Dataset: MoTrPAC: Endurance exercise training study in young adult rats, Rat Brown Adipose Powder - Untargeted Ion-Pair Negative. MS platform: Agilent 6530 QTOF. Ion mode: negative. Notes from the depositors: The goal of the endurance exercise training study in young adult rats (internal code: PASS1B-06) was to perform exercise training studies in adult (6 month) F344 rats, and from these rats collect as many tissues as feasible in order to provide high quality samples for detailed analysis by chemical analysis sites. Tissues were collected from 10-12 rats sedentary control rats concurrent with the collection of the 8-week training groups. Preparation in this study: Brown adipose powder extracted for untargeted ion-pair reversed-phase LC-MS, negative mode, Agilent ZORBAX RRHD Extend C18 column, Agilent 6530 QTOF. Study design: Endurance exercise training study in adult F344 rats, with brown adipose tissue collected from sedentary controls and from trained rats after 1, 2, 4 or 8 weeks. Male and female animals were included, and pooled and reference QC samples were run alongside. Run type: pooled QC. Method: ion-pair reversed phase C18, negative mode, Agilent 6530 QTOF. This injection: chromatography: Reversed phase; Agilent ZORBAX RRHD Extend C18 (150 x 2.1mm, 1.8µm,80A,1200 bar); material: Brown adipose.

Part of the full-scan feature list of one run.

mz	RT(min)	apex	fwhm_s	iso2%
475.000	13.52	2.7e3	17	-
487.008	13.52	2.7e3	12	-
656.042	13.52	2.6e3	49	-
758.048	13.52	2.5e3	29	-
624.034	13.52	2.3e3	37	-
592.020	13.52	2.3e3	7	-
727.033	13.54	6.2e3	50	-
665.036	13.54	5.8e3	28	-
605.013	13.54	5.6e3	25	-
637.023	13.54	5.4e3	46	-
613.025	13.54	5.2e3	52	-
761.044	13.54	5.0e3	44	-
739.039	13.54	4.9e3	46	-
705.034	13.54	4.8e3	28	-
731.035	13.54	4.7e3	48	-
555.013	13.54	4.6e3	43	-
567.015	13.54	4.6e3	38	-
581.020	13.54	4.5e3	31	-
523.006	13.54	4.2e3	20	-
767.045	13.54	4.1e3	49	-
561.018	13.54	3.7e3	26	-
634.034	13.54	3.5e3	36	-
730.045	13.54	3.2e3	41	-
686.039	13.54	2.9e3	17	-
724.046	13.54	2.9e3	45	-
750.052	13.54	2.4e3	47	-
871.057	13.54	2.2e3	30	-
464.301	13.55	9.9e3	5	-
527.297	13.55	9.1e3	6	-
759.038	13.55	5.4e3	55	-
709.034	13.55	5.3e3	53	-
643.031	13.55	5.1e3	44	-
743.037	13.55	5.0e3	47	-
585.022	13.55	4.9e3	42	-
745.034	13.55	4.7e3	55	-
573.011	13.55	4.5e3	36	-
533.013	13.55	4.2e3	27	-
653.027	13.55	4.2e3	13	-
639.024	13.55	3.8e3	25	-
807.048	13.55	3.7e3	25	-
708.043	13.55	3.1e3	20	-
817.055	13.55	3.0e3	13	-
323.148	13.55	2.9e3	5	-
630.025	13.55	2.7e3	21	-
477.010	13.55	2.7e3	17	-
626.036	13.55	2.6e3	47	-
768.058	13.55	2.6e3	16	-
766.058	13.55	2.5e3	38	-
792.056	13.55	2.5e3	8	-
243.155	13.55	2.4e3	4	-
794.057	13.55	2.4e3	19	-
608.031	13.55	2.3e3	12	-
634.258	13.55	2.3e3	4	-
326.122	13.57	1.1e4	5	-
651.028	13.57	6.4e3	46	-
697.036	13.57	5.9e3	40	92
675.033	13.57	5.8e3	43	-
615.020	13.57	5.5e3	18	-
661.033	13.57	5.2e3	47	99
769.045	13.57	4.8e3	33	-
773.044	13.57	4.5e3	44	-
775.044	13.57	4.4e3	47	100
791.042	13.57	4.1e3	52	-
821.046	13.57	4.0e3	43	-
565.010	13.57	4.0e3	12	-
589.020	13.57	3.4e3	21	-
632.024	13.57	3.3e3	21	-
722.046	13.57	3.2e3	12	-
754.052	13.57	3.2e3	26	-
772.050	13.57	3.1e3	23	-
726.041	13.57	3.0e3	42	-
688.041	13.57	3.0e3	38	-
786.054	13.57	2.8e3	36	-
668.035	13.57	2.7e3	21	-
463.005	13.57	2.2e3	27	-
416.276	13.57	2.2e3	12	-
457.001	13.57	2.2e3	10	-
669.027	13.59	5.8e3	46	-
729.037	13.59	5.7e3	42	-
733.036	13.59	5.6e3	43	-
751.041	13.59	5.4e3	53	-
659.032	13.59	5.3e3	57	-
787.045	13.59	5.3e3	43	84
687.024	13.59	4.9e3	27	-
657.033	13.59	4.8e3	45	-
757.040	13.59	4.7e3	50	-
532.111	13.59	4.5e3	5	-
779.047	13.59	4.5e3	36	83
617.087	13.59	3.9e3	5	-
575.019	13.59	3.7e3	13	101
280.158	13.59	3.6e3	91	-
702.040	13.59	3.5e3	34	-
728.041	13.59	3.4e3	21	-
630.034	13.59	3.3e3	40	-
718.048	13.59	3.1e3	21	-
784.052	13.59	2.9e3	36	-
578.024	13.59	2.5e3	14	-
510.129	13.60	5.9e3	5	-
713.031	13.60	5.6e3	47	-
649.022	13.60	5.5e3	33	-
665.029	13.60	4.6e3	13	-
811.050	13.60	3.6e3	42	-
740.047	13.60	3.3e3	37	-
684.032	13.60	3.2e3	23	-
764.046	13.60	2.7e3	39	-
810.053	13.60	2.6e3	46	-
790.046	13.60	2.4e3	8	-
800.060	13.60	2.4e3	26	-
664.032	13.62	3.9e3	25	-
682.030	13.62	3.8e3	23	-
157.123	13.62	3.5e3	5	-
642.037	13.62	3.2e3	37	-
722.041	13.62	3.1e3	26	-
712.043	13.62	3.0e3	26	-
694.041	13.62	3.0e3	48	-
698.039	13.62	2.8e3	17	-
857.053	13.62	2.8e3	44	-
804.055	13.62	2.4e3	41	-
469.006	13.62	2.4e3	8	-
696.037	13.64	3.5e3	40	-
746.048	13.64	3.0e3	15	-
839.055	13.64	2.9e3	22	-
519.008	13.64	2.9e3	13	-
716.043	13.64	2.9e3	35	-
834.055	13.64	2.6e3	31	-
608.025	13.64	2.2e3	14	-
445.199	13.65	5.4e3	5	-
719.029	13.65	5.1e3	21	-
473.268	13.65	3.9e3	6	-
648.035	13.65	3.4e3	33	-
690.040	13.65	3.4e3	29	-
527.007	13.65	3.2e3	19	-
1123.001	13.65	3.2e3	22	-
539.005	13.65	2.9e3	17	-
430.292	13.65	2.9e3	7	-
738.046	13.65	2.9e3	43	-
760.044	13.65	2.7e3	18	-
746.040	13.65	2.6e3	22	-
820.055	13.65	2.5e3	34	-
802.056	13.65	2.4e3	47	-
826.786	13.67	1.2e4	73	-
996.741	13.67	1.1e4	51	-
701.031	13.67	5.7e3	46	-
583.013	13.67	3.5e3	14	-
495.005	13.67	3.2e3	14	-
768.046	13.67	3.0e3	21	-
774.053	13.67	3.0e3	22	-
612.031	13.67	2.9e3	48	-
744.044	13.67	2.6e3	36	-
650.022	13.67	2.6e3	16	-
636.024	13.67	2.5e3	26	-
362.158	13.69	8.2e3	4	-
359.184	13.69	4.7e3	4	-
607.019	13.69	4.0e3	21	-
646.024	13.69	2.8e3	14	-
644.028	13.69	2.7e3	18	-
752.047	13.69	2.6e3	35	-
736.046	13.69	2.6e3	41	-
1081.718	13.70	7.9e3	17	-
1166.696	13.70	6.3e3	54	-
700.037	13.70	3.0e3	14	-
704.043	13.70	2.6e3	21	-
756.042	13.70	2.5e3	28	-
671.022	13.72	3.7e3	10	-
756.054	13.72	2.9e3	22	-
500.251	13.72	2.5e3	4	-
634.020	13.72	2.5e3	16	-
815.057	13.72	2.4e3	11	-
531.009	13.72	2.3e3	14	-
818.056	13.72	2.2e3	35	-
698.030	13.72	2.2e3	17	-
868.064	13.74	4.6e3	51	-
799.050	13.74	2.5e3	15	-
794.048	13.74	2.5e3	20	-
796.052	13.74	2.5e3	23	-
826.045	13.74	2.4e3	42	-
524.999	13.74	2.2e3	10	-
537.343	13.75	8.4e3	5	-
953.043	13.75	4.3e3	55	-
609.014	13.75	3.6e3	12	-
673.022	13.75	3.4e3	13	-
826.035	13.75	2.7e3	18	-
678.035	13.75	2.6e3	9	-
812.027	13.75	2.4e3	6	-
819.061	13.75	2.3e3	8	-
712.410	13.77	2.7e3	7	-
585.010	13.77	2.6e3	13	-
792.047	13.77	2.6e3	16	-
925.646	13.77	2.5e3	4	-
1019.701	13.79	1.0e4	4	-
838.541	13.79	7.7e3	6	-
796.495	13.79	4.7e3	4	-
525.342	13.79	4.3e3	6	-
621.360	13.79	3.8e3	4	-
782.479	13.79	3.7e3	6	-
515.313	13.79	3.5e3	5	-
708.033	13.80	2.5e3	10	-
778.040	13.80	2.4e3	8	-
255.160	13.82	5.5e3	10	-
964.267	13.82	4.8e3	8	-
